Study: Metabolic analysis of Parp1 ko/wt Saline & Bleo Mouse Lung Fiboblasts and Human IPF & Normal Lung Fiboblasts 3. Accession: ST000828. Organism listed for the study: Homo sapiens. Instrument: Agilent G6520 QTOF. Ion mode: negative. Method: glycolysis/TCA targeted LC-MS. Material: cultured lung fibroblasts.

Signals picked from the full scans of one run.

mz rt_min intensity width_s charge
482.170 6.70 8.3e2 12 -
325.014 6.70 7.4e2 8 -
387.013 6.70 6.8e2 31 -
858.978 6.70 5.9e2 25 -
242.082 6.72 9.1e2 13 -
357.222 6.72 7.3e2 6 -
593.975 6.73 7.4e2 68 -
379.086 6.73 7.3e2 5 -
685.609 6.73 7.3e2 16 -
195.026 6.73 6.3e2 12 -
118.977 6.73 6.2e2 6 -
152.933 6.75 8.0e2 11 -
347.006 6.75 7.1e2 13 -
968.997 6.75 6.6e2 17 -
242.171 6.75 6.3e2 8 -
698.621 6.77 9.8e2 131 -
242.078 6.77 7.8e2 12 -
213.963 6.78 6.2e2 25 -
150.040 6.80 1.1e3 41 -
176.989 6.80 9.7e2 29 -
192.960 6.80 5.6e2 10 -
1008.003 6.82 1.0e3 57 -
377.087 6.82 1.0e3 15 -
177.036 6.82 5.6e2 6 -
211.063 6.83 5.7e2 12 -
149.046 6.85 1.6e3 72 -
113.018 6.87 7.1e2 7 -
209.072 6.87 6.4e2 18 -
116.971 6.88 1.3e3 69 -
325.019 6.88 1.1e3 12 -
292.072 6.88 7.0e2 12 -
828.994 6.88 5.7e2 13 -
274.053 6.90 9.2e2 17 -
305.024 6.90 8.1e2 7 -
276.047 6.90 5.7e2 13 -
982.302 6.90 5.6e2 14 -
263.052 6.93 1.4e3 43 -
179.051 6.93 6.9e2 5 -
250.039 6.95 5.7e2 19 -
785.976 6.97 1.0e3 6 -
176.044 6.98 1.4e3 17 -
131.089 6.98 7.0e2 20 -
242.174 6.98 6.1e2 9 -
969.002 6.98 5.7e2 14 -
357.930 7.02 8.4e2 29 -
341.011 7.02 7.2e2 10 -
223.022 7.02 6.5e2 8 -
311.167 7.03 1.1e3 27 -
303.236 7.03 6.6e2 11 -
858.970 7.03 5.7e2 30 -
269.243 7.05 9.7e2 19 -
185.153 7.05 8.0e2 14 -
208.934 7.07 9.0e2 44 -
279.232 7.07 7.0e2 32 -
248.043 7.08 1.4e3 86 -
151.049 7.08 6.4e2 22 -
249.973 7.08 5.8e2 11 -
715.979 7.10 9.6e2 5 -
250.037 7.10 7.3e2 14 -
225.080 7.10 7.2e2 32 -
305.019 7.12 1.3e3 28 -
999.007 7.12 9.1e2 6 -
181.007 7.13 5.9e2 12 -
339.031 7.15 7.6e2 12 -
994.027 7.15 6.8e2 71 -
116.927 7.15 6.4e2 8 -
150.932 7.17 1.0e3 41 -
242.175 7.17 8.6e2 18 -
289.100 7.17 6.8e2 8 -
293.173 7.17 6.7e2 21 -
211.062 7.17 5.8e2 6 -
417.075 7.18 6.2e2 9 -
116.971 7.20 1.4e3 37 -
187.098 7.20 6.7e2 16 -
481.966 7.20 5.6e2 15 -
248.046 7.22 1.2e3 7 -
147.043 7.22 1.1e3 19 -
886.552 7.22 9.6e2 27 -
600.326 7.22 6.6e2 11 -
603.958 7.23 8.1e2 19 -
138.019 7.23 6.4e2 9 -
311.165 7.25 1.2e3 16 -
325.019 7.25 7.7e2 11 -
171.011 7.27 7.2e2 15 -
248.043 7.28 1.0e3 11 -
603.955 7.28 7.8e2 12 -
194.904 7.28 6.4e2 10 -
253.216 7.30 1.3e3 30 -
684.604 7.30 9.9e2 19 -
177.038 7.30 8.3e2 21 -
151.050 7.30 7.3e2 6 -
227.997 7.33 5.7e2 14 -
171.016 7.35 7.2e2 18 -
277.038 7.35 5.7e2 7 -
209.065 7.37 6.5e2 11 -
176.987 7.38 1.3e3 58 -
325.013 7.38 8.1e2 20 -
693.971 7.40 1.6e3 41 -
715.970 7.40 1.6e3 60 -
1046.008 7.40 1.4e3 7 -
796.021 7.40 1.2e3 111 -
357.930 7.40 1.2e3 25 -
1176.234 7.40 1.2e3 12 1
961.005 7.40 1.1e3 5 -
840.004 7.40 1.1e3 8 -
303.231 7.40 1.1e3 47 -
603.960 7.40 1.0e3 11 -
593.977 7.40 1.0e3 9 -
223.020 7.40 8.6e2 36 -
152.932 7.40 8.3e2 22 -
969.001 7.40 7.6e2 17 -
469.942 7.40 7.1e2 26 -
882.995 7.40 6.4e2 16 -
937.971 7.42 1.4e3 6 -
263.052 7.42 1.2e3 25 -
347.010 7.42 1.1e3 23 -
858.978 7.42 8.3e2 36 -
481.962 7.42 7.7e2 26 -
279.231 7.42 7.6e2 13 -
113.020 7.42 7.3e2 11 -
1092.132 7.42 7.1e2 14 -
345.005 7.42 6.7e2 22 -
962.997 7.42 6.5e2 10 -
994.035 7.42 6.4e2 9 -
142.021 7.42 5.7e2 16 -
305.247 7.43 9.8e2 20 -
235.179 7.43 8.6e2 78 -
253.217 7.45 1.2e3 39 -
129.089 7.45 1.1e3 41 -
183.003 7.45 1.0e3 7 -
357.925 7.45 8.1e2 13 -
293.177 7.45 7.7e2 24 -
357.220 7.45 7.1e2 24 -
135.893 7.45 5.7e2 18 -
884.007 7.47 9.3e2 58 -
174.990 7.47 8.8e2 46 -
429.006 7.47 6.1e2 27 -
248.042 7.52 1.2e3 37 -
171.016 7.52 1.0e3 10 -
274.053 7.52 9.1e2 16 -
299.001 7.52 7.8e2 43 -
345.009 7.52 5.8e2 11 -
136.033 7.53 1.2e3 55 -
177.038 7.53 7.7e2 14 -
339.030 7.55 7.5e2 26 -
151.047 7.58 1.1e3 6 -
293.176 7.58 7.5e2 11 -
380.987 7.60 6.5e2 7 -
168.032 7.63 6.7e2 10 -
151.043 7.65 8.9e2 13 -
885.542 7.65 6.4e2 6 -
185.117 7.65 6.1e2 10 -
171.011 7.68 9.8e2 13 -
311.170 7.68 9.7e2 27 -
345.011 7.72 9.2e2 19 -
969.003 7.72 7.9e2 12 -
152.934 7.72 6.4e2 10 -
142.023 7.72 6.3e2 7 -
305.021 7.73 7.8e2 10 -
88.039 7.75 7.9e2 45 -
387.014 7.75 7.0e2 15 -
340.996 7.75 5.9e2 6 -
151.046 7.77 9.6e2 13 -
757.976 7.77 6.0e2 18 -
299.004 7.78 7.6e2 11 -
197.060 7.78 6.1e2 13 -
262.059 7.80 6.2e2 21 -
173.115 7.82 1.3e3 18 -
684.604 7.82 7.7e2 33 -
144.112 7.82 6.8e2 9 -
199.169 7.83 9.7e2 5 -
204.980 7.85 1.2e3 14 -
208.935 7.85 5.7e2 8 -
311.166 7.88 1.1e3 28 -
153.009 7.88 7.3e2 8 -
1005.970 7.90 1.5e3 62 1
176.990 7.90 9.0e2 22 -
94.924 7.90 6.0e2 35 -
189.008 7.90 5.6e2 14 -
208.068 7.92 1.2e3 7 -
935.963 7.92 1.0e3 6 -
168.028 7.92 9.8e2 19 -
357.932 7.92 8.9e2 11 -
177.038 7.92 8.4e2 19 -
968.995 7.92 6.2e2 42 -
305.247 7.93 7.0e2 23 -
519.184 7.93 5.7e2 10 -
151.043 7.95 1.2e3 20 -
263.053 7.95 1.0e3 18 -
223.019 7.95 6.8e2 15 -
154.945 7.97 1.3e3 102 -
269.246 7.97 8.8e2 70 -
657.275 7.97 6.4e2 15 -
709.937 7.97 5.9e2 22 -
1151.708 7.97 5.7e2 11 1
978.968 7.98 8.1e2 9 -
1034.991 7.98 7.9e2 137 -
279.231 7.98 6.1e2 18 -
351.032 8.00 1.4e3 13 -
113.022 8.02 7.9e2 27 -
